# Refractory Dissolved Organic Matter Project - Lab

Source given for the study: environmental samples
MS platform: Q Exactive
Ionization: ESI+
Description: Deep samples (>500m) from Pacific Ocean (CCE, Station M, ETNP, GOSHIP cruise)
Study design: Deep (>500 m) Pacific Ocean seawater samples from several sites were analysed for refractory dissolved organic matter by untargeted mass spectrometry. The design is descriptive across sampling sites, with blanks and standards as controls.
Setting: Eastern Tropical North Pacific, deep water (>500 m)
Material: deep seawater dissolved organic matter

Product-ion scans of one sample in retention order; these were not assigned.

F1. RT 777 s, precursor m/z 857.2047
64.9265 : 1.7
70.0487 : 1.8
87.8739 : 1.9
95.1331 : 2.7
104.0959 : 1.9
158.8328 : 1.8
163.9069 : 1.6
289.1144 : 1.8
333.2307 : 1.6
349.7944 : 2.1
408.0796 : 2.0
449.0477 : 1.7
463.0131 : 1.7
474.1410 : 1.9
660.1888 : 1.7
838.7720 : 1.8
857.2037 : 100.0

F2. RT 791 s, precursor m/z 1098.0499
52.9821 : 6.3
63.0555 : 6.0
199.0545 : 5.6
227.7362 : 5.7
350.3119 : 6.0
368.0276 : 5.7
419.4016 : 6.0
535.0287 : 8.3
556.0895 : 5.8
559.5148 : 41.3
560.5182 : 100.0
561.5206 : 48.9
581.5795 : 6.0
602.0683 : 5.8
649.7922 : 5.7
667.2391 : 6.8
795.9850 : 6.8
972.2111 : 6.4

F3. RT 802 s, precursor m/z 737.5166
76.8730 : 4.3
85.8930 : 4.2
130.1627 : 4.2
143.8244 : 4.3
209.1144 : 9.4
217.8302 : 4.5
225.1093 : 48.4
227.8300 : 6.8
241.1401 : 23.4
368.8823 : 4.3
399.1570 : 4.5
481.2759 : 100.0
481.3929 : 15.5
497.3890 : 11.4
519.3637 : 74.8
535.3951 : 81.3
697.8766 : 4.4
737.5143 : 96.9

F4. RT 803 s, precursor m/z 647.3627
118.0523 : 4.5
130.0411 : 4.4
154.1218 : 5.0
178.0164 : 4.7
208.0083 : 4.7
264.0986 : 4.9
365.4299 : 5.0
377.8557 : 5.1
490.2084 : 4.5
561.4896 : 5.3
595.3525 : 4.6
647.3615 : 100.0

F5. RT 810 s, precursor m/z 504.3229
319.1095 : 6.1
375.1707 : 100.0
431.2334 : 45.8
487.3010 : 7.9

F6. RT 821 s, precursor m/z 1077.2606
53.0427 : 62.7
72.0132 : 56.5
133.0432 : 56.3
157.8548 : 60.8
158.8719 : 55.9
184.9740 : 60.4
192.2092 : 75.9
197.8305 : 59.9
244.1376 : 71.1
337.1291 : 56.8
371.3717 : 59.7
382.0776 : 71.9
418.7271 : 55.8
437.2886 : 66.9
531.2224 : 67.4
719.4752 : 60.4
868.8527 : 58.8
1073.6339 : 100.0

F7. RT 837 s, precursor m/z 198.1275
56.9648 : 0.8
84.9595 : 0.8
85.0755 : 0.5
102.9697 : 0.8
120.9806 : 2.2
138.9908 : 0.9
143.9963 : 0.6
193.9178 : 1.6
194.9266 : 0.7
198.1272 : 100.0

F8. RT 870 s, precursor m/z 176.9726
128.9504 : 57.7
131.0866 : 11.4
133.9061 : 11.0
143.9270 : 12.8
146.9613 : 69.9
149.0121 : 34.5
149.0233 : 100.0
149.0598 : 28.2
149.0963 : 23.3
149.9420 : 12.0
153.9365 : 69.0
159.0808 : 28.0
167.0223 : 52.3
169.9393 : 12.3
169.9777 : 32.9
171.8200 : 11.1
171.9477 : 20.0
176.9716 : 35.5

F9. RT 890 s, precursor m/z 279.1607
52.9134 : 12.0
91.9154 : 12.8
98.1085 : 10.1
149.0230 : 100.0
159.0818 : 13.5
160.0687 : 10.2
182.8451 : 16.4
187.1116 : 21.1
219.1001 : 21.8
237.0933 : 14.8
261.1474 : 13.9
279.1609 : 32.0

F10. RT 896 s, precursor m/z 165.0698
57.0546 : 0.7
109.0639 : 0.7
119.0843 : 1.3
123.0799 : 1.3
137.0587 : 1.8
137.0953 : 2.2
141.9773 : 1.5
147.0435 : 1.1
147.0803 : 2.7
162.2038 : 0.7
165.0696 : 100.0

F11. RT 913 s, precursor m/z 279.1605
135.0432 : 16.3
145.8323 : 18.0
149.0231 : 100.0
156.0089 : 18.7
167.0332 : 31.9
191.0674 : 18.3
191.1053 : 26.0
205.0849 : 20.1
212.0624 : 18.4
215.1074 : 17.1
219.1011 : 35.1
228.0271 : 16.9
233.1166 : 43.9
233.1523 : 17.6
261.1480 : 25.0
279.1623 : 28.7

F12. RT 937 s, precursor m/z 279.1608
67.9086 : 19.0
145.1000 : 27.2
147.0791 : 18.2
149.0230 : 100.0
152.0209 : 24.5
167.0329 : 32.9
201.0909 : 29.0
204.0453 : 17.5
205.1213 : 20.8
219.1011 : 46.4
228.8300 : 17.5
233.1161 : 45.9
234.1110 : 18.6
247.0616 : 23.6
254.0596 : 16.8
261.1120 : 40.2
276.7326 : 17.1
279.1619 : 29.0

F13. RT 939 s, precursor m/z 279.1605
80.9693 : 14.1
136.9171 : 13.8
146.9913 : 14.6
149.0224 : 100.0
156.9653 : 14.4
167.0328 : 17.5
172.8833 : 14.1
185.0297 : 14.5
191.1060 : 16.5
203.0305 : 14.4
205.0846 : 16.8
217.1609 : 15.6
219.0999 : 39.2
233.1155 : 26.2
233.1527 : 23.3
261.1093 : 25.2
269.0234 : 14.1
279.1614 : 49.1
